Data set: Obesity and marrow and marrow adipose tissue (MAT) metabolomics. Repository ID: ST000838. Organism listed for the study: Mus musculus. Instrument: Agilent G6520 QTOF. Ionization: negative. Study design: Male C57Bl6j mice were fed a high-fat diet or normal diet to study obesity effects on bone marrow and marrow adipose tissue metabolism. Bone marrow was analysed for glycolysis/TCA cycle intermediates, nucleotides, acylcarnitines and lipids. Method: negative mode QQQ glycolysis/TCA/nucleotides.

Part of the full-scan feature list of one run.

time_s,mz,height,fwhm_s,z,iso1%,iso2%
1232,270.907,1.2e3,12,-,-,-
1232,226.944,1.2e3,10,-,-,-
1232,331.103,1.0e3,8,-,-,-
1232,168.991,1.0e3,19,-,-,-
1232,194.914,9.5e2,13,-,-,-
1232,527.277,8.4e2,23,-,-,-
1233,249.116,1.1e3,6,-,-,-
1233,174.059,9.1e2,46,-,-,-
1234,390.252,9.5e2,5,-,-,-
1235,261.060,1.2e3,113,-,-,-
1235,727.363,1.1e3,85,-,-,-
1235,326.021,1.0e3,13,-,-,-
1235,341.035,1.0e3,42,-,-,-
1236,248.047,1.2e3,32,-,-,-
1236,474.257,9.4e2,16,-,-,-
1236,164.837,8.7e2,24,-,-,-
1237,332.919,1.8e3,81,-,-,-
1237,502.269,1.1e3,22,-,-,-
1237,506.300,8.8e2,38,-,-,-
1238,313.911,1.8e3,47,-,-,-
1238,532.314,1.0e3,27,-,-,-
1238,208.072,8.4e2,55,-,-,-
1238,545.289,8.1e2,13,-,-,-
1239,464.271,1.2e3,138,-,-,-
1240,418.235,1.1e3,10,-,-,-
1240,389.126,1.0e3,11,-,-,-
1240,516.290,9.9e2,29,-,-,-
1240,235.924,8.4e2,33,-,-,-
1240,476.317,8.3e2,11,-,-,-
1241,297.825,1.5e3,50,-,-,-
1241,348.880,1.4e3,43,-,-,-
1241,389.121,1.3e3,19,-,-,-
1241,491.274,1.3e3,35,-,-,-
1241,673.348,1.0e3,43,-,-,-
1241,395.871,1.0e3,94,-,-,-
1242,211.933,1.7e3,96,-,-,-
1242,253.017,1.1e3,11,-,-,-
1242,331.921,9.3e2,33,-,-,-
1243,293.893,1.5e3,59,-,-,-
1243,276.051,1.2e3,19,-,-,-
1243,329.096,1.2e3,47,-,-,-
1243,519.280,8.9e2,51,-,-,-
1243,214.915,8.6e2,12,-,-,-
1244,388.135,1.8e3,46,-,-,-
1244,490.281,1.5e3,6,-,-,-
1244,270.902,1.1e3,20,-,-,-
1245,661.374,8.1e2,37,-,-,-
1246,472.251,1.4e3,27,-,-,-
1247,250.982,1.4e3,35,-,-,-
1247,459.314,8.2e2,6,-,-,-
1248,136.937,1.5e3,45,-,-,-
1248,326.026,1.1e3,20,-,-,-
1249,331.924,1.4e3,14,-,-,-
1249,435.288,1.0e3,8,-,-,-
1250,299.822,1.0e3,47,-,-,-
1251,499.279,1.3e3,6,-,-,-
1251,367.890,1.0e3,20,-,-,-
1252,530.323,2.2e3,130,-,-,-
1252,346.879,1.9e3,48,-,-,-
1252,447.270,1.3e3,26,-,-,-
1252,419.215,1.2e3,40,-,-,-
1252,419.279,8.7e2,26,-,-,-
1252,459.305,8.6e2,5,-,-,-
1252,372.138,8.4e2,34,-,-,-
1252,420.228,8.2e2,46,-,-,-
1252,514.293,8.2e2,16,-,-,-
1253,445.238,1.0e3,10,-,-,-
1253,346.090,9.7e2,19,-,-,-
1253,317.100,8.9e2,17,-,-,-
1254,408.284,1.2e3,117,-,-,-
1254,275.106,8.1e2,35,-,-,-
1254,506.299,8.0e2,49,-,-,-
1254,476.325,7.9e2,5,-,-,-
1255,505.286,1.5e3,16,-,-,-
1255,250.981,1.5e3,22,-,-,-
1255,389.129,8.8e2,5,-,-,-
1256,473.272,1.9e3,211,-,-,-
1256,177.040,8.7e2,39,-,-,-
1257,331.103,1.3e3,29,-,-,-
1257,209.067,1.1e3,47,-,-,-
1257,329.925,9.4e2,63,-,-,-
1257,559.069,9.4e2,45,-,-,-
1257,458.227,8.5e2,33,-,-,-
1258,504.299,2.0e3,85,-,-,-
1258,290.909,2.0e3,53,-,-,-
1258,365.891,1.6e3,48,-,-,-
1258,446.243,1.3e3,118,-,-,-
1258,316.065,1.2e3,30,-,-,-
1258,440.875,1.1e3,90,-,-,-
1258,663.348,9.6e2,55,-,-,-
1259,194.911,1.2e3,31,-,-,-
1259,697.351,9.5e2,93,-,-,-
1259,214.918,8.0e2,19,-,-,-
1260,209.065,1.1e3,37,-,-,-
1260,475.288,1.1e3,16,-,-,-
1260,168.991,9.6e2,21,-,-,-
1261,474.260,1.0e3,21,-,-,-
1261,460.240,9.0e2,30,-,-,-
1262,517.282,1.6e3,59,-,-,-
1262,402.999,1.5e3,43,-,-,-
1262,164.838,8.3e2,25,-,-,-
1263,505.283,1.8e3,22,-,-,-
1263,347.091,1.4e3,47,-,-,-
1263,326.023,1.2e3,22,-,-,-
1263,276.051,1.1e3,23,-,-,-
1263,317.095,1.1e3,26,-,-,-
1263,288.069,1.1e3,47,-,-,-
1263,546.317,1.0e3,90,-,-,-
1263,249.116,1.0e3,32,-,-,-
1263,527.281,9.7e2,35,-,-,-
1263,699.355,8.2e2,44,-,-,-
1263,356.995,8.1e2,43,-,-,-
1264,502.268,1.3e3,14,-,-,-
1264,331.921,1.2e3,57,-,-,-
1264,544.306,8.7e2,53,-,-,-
1265,339.036,2.1e3,48,-,-,-
1265,490.285,1.8e3,70,-,-,-
1265,418.231,1.2e3,70,-,-,-
1265,532.318,1.2e3,51,-,-,-
1265,477.270,1.1e3,28,-,-,-
1266,260.921,1.3e3,63,-,-,-
1266,471.261,1.0e3,51,-,-,-
1266,248.045,9.8e2,42,-,-,-
1266,476.337,9.6e2,11,-,-,-
1266,445.252,9.3e2,13,-,-,-
1266,389.125,8.9e2,12,-,-,-
1267,486.257,1.4e3,100,-,-,-
1268,255.826,1.2e3,8,-,-,-
1268,253.012,1.1e3,9,-,-,-
1269,447.274,1.0e3,27,-,-,-
1269,661.370,8.1e2,11,-,-,-
1271,119.018,1.2e3,73,-,-,-
1271,194.912,1.2e3,6,-,-,-
1271,617.347,8.7e2,63,-,-,-
1273,478.884,1.6e3,15,-,-,-
1273,376.918,8.8e2,6,-,-,-
1274,361.038,1.9e3,9,-,-,-
1274,478.888,1.5e3,9,-,-,-
1274,324.931,1.2e3,8,-,-,-
1275,323.931,1.8e3,6,-,-,-
1275,382.898,1.3e3,6,-,-,-
1275,426.905,1.1e3,8,-,-,-
1275,375.054,9.2e2,7,-,-,-
1275,460.874,8.7e2,10,-,-,-
1276,313.908,1.5e3,8,-,-,-
1276,136.934,1.4e3,8,-,-,-
1276,419.219,8.1e2,6,-,-,-
1279,450.312,8.9e2,45,-,-,-
1280,208.073,8.2e2,17,-,-,-
1281,525.984,1.4e3,9,-,-,-
1281,602.092,8.4e2,10,-,-,-
1282,343.995,1.0e3,8,-,-,-
1282,463.979,9.7e2,8,-,-,-
1282,209.063,7.9e2,11,-,-,-
1283,581.980,1.4e3,8,-,-,-
1283,346.060,1.1e3,6,-,-,-
1283,607.975,9.8e2,8,-,-,-
1284,483.984,2.0e3,10,-,-,-
1285,343.998,1.4e3,18,1,31,-
1285,194.909,1.4e3,19,-,-,-
1287,460.233,9.2e2,22,-,-,-
1288,442.869,1.3e3,39,-,-,-
1288,476.334,8.5e2,9,-,-,-
1288,221.843,8.3e2,28,-,-,-
1289,390.256,1.2e3,196,-,-,-
1289,256.239,1.2e3,25,-,-,-
1289,331.104,1.1e3,7,-,-,-
1289,235.924,9.3e2,51,-,-,-
1290,197.809,1.9e3,28,-,-,-
1290,211.931,1.5e3,6,-,-,-
1290,257.822,1.1e3,9,-,-,-
1290,297.826,1.0e3,7,-,-,-
1290,527.280,8.3e2,35,-,-,-
1291,341.033,8.6e2,23,-,-,-
1292,517.283,1.4e3,14,1,39,-
1292,419.220,1.1e3,15,-,-,-
1292,257.820,1.1e3,28,-,-,-
1292,260.919,9.4e2,7,-,-,-
1292,316.066,9.4e2,23,-,-,-
1292,416.268,8.5e2,5,-,-,-
1293,504.298,1.7e3,39,-,-,-
1293,531.307,1.2e3,29,-,-,-
1293,329.095,1.1e3,23,-,-,-
1293,233.062,1.1e3,8,-,-,-
1293,681.356,8.0e2,8,-,-,-
1294,472.254,1.2e3,21,-,-,-
1294,276.055,1.0e3,10,-,-,-
1295,162.840,1.9e3,29,-,-,-
1295,297.824,1.1e3,22,-,-,-
1295,514.295,8.5e2,14,-,-,-
1295,214.914,8.0e2,9,-,-,-
1295,458.225,7.9e2,33,-,-,-
1296,408.285,1.2e3,107,-,-,-
1296,348.882,1.0e3,10,-,-,-
1296,168.991,9.0e2,136,-,-,-
1296,471.263,8.7e2,25,-,-,-
1298,402.998,1.4e3,24,-,-,-
1298,388.135,1.3e3,22,-,-,-
1298,389.121,8.8e2,10,-,-,-
1299,212.931,1.8e3,26,-,-,-
